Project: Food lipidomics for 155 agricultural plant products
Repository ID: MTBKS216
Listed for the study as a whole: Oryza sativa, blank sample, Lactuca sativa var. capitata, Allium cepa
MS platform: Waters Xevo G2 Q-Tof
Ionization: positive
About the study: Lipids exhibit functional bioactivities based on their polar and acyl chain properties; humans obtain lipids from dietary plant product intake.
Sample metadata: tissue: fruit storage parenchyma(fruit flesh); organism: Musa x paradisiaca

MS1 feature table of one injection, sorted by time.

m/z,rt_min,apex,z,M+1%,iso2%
716.5232,5.81,1.1e3,-,-,-
171.1533,5.81,6.4e2,-,-,-
875.7413,5.81,3.8e2,-,-,-
640.6276,5.81,3.1e2,-,-,-
279.1609,5.81,5.7e2,-,-,-
1053.7585,5.81,5.0e2,-,-,-
860.6413,5.81,4.6e2,-,-,-
904.7529,5.81,3.4e2,-,-,-
712.4944,5.81,3.1e2,-,-,-
383.3733,5.81,3.0e2,-,-,-
1053.7390,5.82,8.7e2,-,-,-
859.6214,5.82,7.1e2,-,-,-
886.6426,5.82,1.1e3,-,-,-
397.3815,5.82,7.5e2,-,-,-
1049.7874,5.82,6.4e2,-,-,-
804.6615,5.82,5.0e2,-,-,-
856.7280,5.82,3.7e2,-,-,-
857.6924,5.82,3.4e2,-,-,-
1027.7883,5.82,3.2e2,-,-,-
852.6331,5.82,3.2e2,-,-,-
686.6796,5.82,4.3e2,-,-,-
813.6433,5.82,3.4e2,-,-,-
760.5847,5.83,7.8e2,-,-,-
111.0945,5.83,6.5e2,-,-,-
392.2823,5.83,4.9e2,-,-,-
759.5804,5.83,4.7e2,-,-,-
209.0767,5.83,4.5e2,-,-,-
1049.7585,5.83,4.4e2,-,-,-
888.5702,5.83,3.7e2,-,-,-
900.7175,5.83,3.3e2,-,-,-
576.5099,5.83,3.0e2,-,-,-
149.9318,5.83,1.0e3,-,-,-
1020.8140,5.83,3.3e2,-,-,-
898.6420,5.83,2.8e2,-,-,-
845.7121,5.84,6.6e2,-,-,-
338.3343,5.84,5.8e2,-,-,-
155.1192,5.84,3.4e2,-,-,-
128.1062,5.84,5.3e2,-,-,-
874.6404,5.84,5.1e2,-,-,-
688.4908,5.84,3.5e2,-,-,-
